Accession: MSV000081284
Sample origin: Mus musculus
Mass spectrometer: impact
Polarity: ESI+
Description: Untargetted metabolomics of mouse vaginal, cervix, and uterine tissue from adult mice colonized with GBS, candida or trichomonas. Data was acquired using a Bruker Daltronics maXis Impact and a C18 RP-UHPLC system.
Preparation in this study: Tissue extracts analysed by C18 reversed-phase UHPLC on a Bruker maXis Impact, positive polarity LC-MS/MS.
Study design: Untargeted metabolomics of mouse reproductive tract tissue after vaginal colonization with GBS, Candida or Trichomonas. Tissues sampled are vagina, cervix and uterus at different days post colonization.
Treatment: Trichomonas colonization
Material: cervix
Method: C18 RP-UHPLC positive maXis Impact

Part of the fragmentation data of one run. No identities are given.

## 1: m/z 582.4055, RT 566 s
158.9649 = 0.07
184.8890 = 0.03
198.1536 = 0.02
240.9202 = 0.04
243.9411 = 0.02
330.8860 = 0.03
352.8353 = 0.02
582.4052 = 1.00

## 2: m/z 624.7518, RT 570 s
477.9900 = 0.04
540.0059 = 0.11
558.0180 = 0.04
622.0291 = 1.00
623.0322 = 0.17

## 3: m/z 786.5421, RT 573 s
120.9664 = 0.06
164.0085 = 0.09
184.0745 = 0.12
226.9524 = 0.04
341.3076 = 0.03
398.8717 = 0.03
466.8680 = 0.02
540.4812 = 0.03
605.5541 = 0.02
621.4928 = 0.05
622.4921 = 0.02
626.5252 = 0.02
643.4692 = 0.13
644.4788 = 0.07
645.4836 = 0.03
664.4686 = 0.02
723.5441 = 0.02
741.4435 = 0.08
742.4401 = 0.03
783.4749 = 0.02
784.4920 = 0.13
786.5424 = 1.00

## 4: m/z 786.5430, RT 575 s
120.9682 = 0.02
164.0080 = 0.07
184.0748 = 0.13
226.9478 = 0.03
341.3059 = 0.03
466.8549 = 0.02
605.5455 = 0.02
621.4963 = 0.02
625.5189 = 0.02
626.5360 = 0.03
642.5171 = 0.05
643.4714 = 0.08
644.4770 = 0.05
645.4833 = 0.02
647.4950 = 0.06
664.4558 = 0.02
741.4533 = 0.07
742.4480 = 0.03
766.4987 = 0.03
783.4714 = 0.02
784.4898 = 0.08
786.5422 = 1.00

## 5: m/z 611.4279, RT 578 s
104.1079 = 0.07
184.0751 = 0.20
185.0769 = 0.03
200.9512 = 0.04
402.8204 = 0.02
425.4010 = 0.04
426.4053 = 0.02
608.4213 = 0.02
608.4680 = 0.07
609.4683 = 0.03
611.4265 = 1.00

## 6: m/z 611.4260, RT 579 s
104.1055 = 0.05
115.1115 = 0.02
184.0746 = 0.13
185.0788 = 0.01
200.9559 = 0.02
425.4043 = 0.02
608.4698 = 0.07
609.4722 = 0.03
611.4263 = 1.00

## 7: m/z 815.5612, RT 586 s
120.9660 = 0.02
184.0723 = 0.09
226.9536 = 0.04
621.4163 = 0.03
673.5136 = 0.02
674.5309 = 0.03
812.5203 = 0.03
813.5421 = 0.04
815.5630 = 1.00

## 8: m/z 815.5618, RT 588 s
158.9623 = 0.02
184.0737 = 0.11
207.9944 = 0.04
226.9503 = 0.03
232.9083 = 0.03
673.5151 = 0.05
674.5190 = 0.05
813.5607 = 0.05
815.5626 = 1.00

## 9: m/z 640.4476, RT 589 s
90.9763 = 0.04
145.1001 = 0.06
226.9549 = 0.04
362.8603 = 0.06
430.8427 = 0.04
458.8519 = 0.03
615.0757 = 0.05
638.7571 = 0.12
640.4470 = 1.00

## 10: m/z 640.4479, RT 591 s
158.9649 = 0.01
226.9533 = 0.03
390.8536 = 0.01
638.7569 = 0.04
640.4479 = 1.00

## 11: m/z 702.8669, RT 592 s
90.9781 = 0.10
158.9659 = 0.37
184.0748 = 1.00
226.9527 = 0.93
227.9570 = 0.07
252.2736 = 0.06
264.2697 = 0.50
265.2777 = 0.12
282.2788 = 0.10
362.9264 = 0.14
430.9160 = 0.06
502.4877 = 0.05
520.5051 = 0.12
521.5104 = 0.08
678.1187 = 0.10
678.4432 = 0.05
678.7814 = 0.05
682.5635 = 0.05

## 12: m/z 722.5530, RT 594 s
90.9776 = 0.01
146.9862 = 0.01
158.9661 = 0.01
184.0728 = 0.02
226.9543 = 0.04
243.9465 = 0.01
540.4808 = 0.01
655.4910 = 0.02
656.4894 = 0.01
664.4707 = 0.01
719.4866 = 0.02
720.9922 = 0.01
722.5557 = 1.00

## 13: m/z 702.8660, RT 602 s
90.9774 = 0.13
129.9883 = 0.06
158.9664 = 0.24
184.0739 = 0.30
226.9531 = 1.00
252.2727 = 0.06
264.2696 = 0.18
294.9434 = 0.06
362.9242 = 0.08
430.9155 = 0.05
669.4650 = 0.06
682.5737 = 0.04

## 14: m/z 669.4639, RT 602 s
90.9776 = 0.04
158.9638 = 0.13
226.9513 = 0.28
265.9621 = 0.06
352.8392 = 0.04
649.4352 = 0.03
669.4706 = 1.00

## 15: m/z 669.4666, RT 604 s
90.9769 = 0.04
129.9873 = 0.03
158.9651 = 0.07
226.9523 = 0.15
227.9556 = 0.01
265.9658 = 0.02
352.8381 = 0.02
667.9386 = 0.01
669.4674 = 1.00

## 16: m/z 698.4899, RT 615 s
90.9767 = 0.07
158.9655 = 0.15
184.0706 = 0.03
216.9241 = 0.03
218.9209 = 0.04
226.9518 = 0.58
294.9445 = 0.03
362.9264 = 0.08
631.4908 = 0.04
698.4905 = 1.00

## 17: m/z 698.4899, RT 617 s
90.9781 = 0.02
158.9643 = 0.10
226.9534 = 0.32
294.9416 = 0.03
362.9283 = 0.02
630.4758 = 0.02
696.4711 = 0.02
698.4885 = 1.00

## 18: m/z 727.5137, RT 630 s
226.9527 = 0.03
648.5528 = 0.03
725.5117 = 0.04
727.5112 = 1.00

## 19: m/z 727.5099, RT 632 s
129.9869 = 0.02
173.1591 = 0.02
216.9230 = 0.04
226.9527 = 0.05
388.8531 = 0.02
648.5560 = 0.03
725.5121 = 0.04
727.5112 = 1.00

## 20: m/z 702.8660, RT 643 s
90.9776 = 0.08
158.9659 = 0.24
184.0755 = 0.04
226.9523 = 1.00
227.9582 = 0.04
265.9636 = 0.06
294.9388 = 0.04
362.9255 = 0.17

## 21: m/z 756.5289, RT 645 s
158.9643 = 0.07
184.0745 = 0.08
216.9253 = 0.13
226.9544 = 0.33
243.9413 = 0.03
265.9626 = 0.12
352.9028 = 0.06
362.9287 = 0.05
420.8930 = 0.04
756.5306 = 1.00

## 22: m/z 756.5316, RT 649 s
158.9655 = 0.09
184.0772 = 0.07
216.9227 = 0.11
226.9527 = 0.31
420.8892 = 0.04
756.5279 = 1.00

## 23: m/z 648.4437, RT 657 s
90.9777 = 0.07
107.9686 = 0.03
129.9874 = 0.06
158.9652 = 0.06
226.9519 = 0.15
243.9444 = 0.06
304.9749 = 0.03
323.1984 = 0.04
648.4442 = 1.00

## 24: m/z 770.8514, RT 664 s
90.9781 = 0.11
120.9683 = 0.07
158.9647 = 0.15
164.0108 = 0.08
226.9527 = 1.00
265.9655 = 0.11
294.9427 = 0.07
362.9262 = 0.24
430.9158 = 0.18
626.5286 = 0.08
629.4886 = 0.07
727.4639 = 0.15

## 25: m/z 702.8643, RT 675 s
90.9771 = 0.06
158.9655 = 0.22
226.9526 = 1.00
227.9572 = 0.05
265.9633 = 0.04
294.9383 = 0.07
362.9275 = 0.15
430.9162 = 0.05

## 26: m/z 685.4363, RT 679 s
685.4361 = 1.00

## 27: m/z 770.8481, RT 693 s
90.9782 = 0.06
158.9653 = 0.19
226.9521 = 1.00
227.9570 = 0.04
265.9619 = 0.06
294.9406 = 0.09
362.9288 = 0.22
430.9187 = 0.12
727.4731 = 0.06

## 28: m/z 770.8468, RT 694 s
90.9764 = 0.07
158.9653 = 0.12
226.9526 = 1.00
265.9641 = 0.08
294.9384 = 0.06
362.9253 = 0.23
430.9112 = 0.15
626.5273 = 0.05
727.4641 = 0.07

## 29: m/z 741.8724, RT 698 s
90.9835 = 0.05
129.9894 = 0.33
158.9644 = 0.25
197.9735 = 0.09
226.9526 = 1.00
265.9272 = 0.07
265.9638 = 0.95
266.9649 = 0.07
294.9392 = 0.06
313.2759 = 0.06
333.9483 = 0.06
362.9303 = 0.05
401.9380 = 0.08
430.9193 = 0.05
469.9315 = 0.08
599.5034 = 0.22

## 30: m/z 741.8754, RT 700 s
90.9746 = 0.06
129.9869 = 0.20
158.9651 = 0.14
197.9761 = 0.10
200.9508 = 0.05
203.1778 = 0.04
226.9526 = 0.64
265.9633 = 1.00
266.9668 = 0.09
362.9288 = 0.07
401.9428 = 0.07
430.9200 = 0.06
469.9257 = 0.07
599.5004 = 0.19
600.5126 = 0.13

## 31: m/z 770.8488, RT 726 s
90.9775 = 0.06
120.9667 = 0.08
158.9648 = 0.15
164.0101 = 0.13
226.9526 = 1.00
227.9580 = 0.06
294.9406 = 0.05
362.9275 = 0.21
385.2771 = 0.09
430.9146 = 0.13
487.2229 = 0.05
626.5228 = 0.15
627.5281 = 0.06
629.4963 = 0.09
727.4666 = 0.18
728.4707 = 0.10
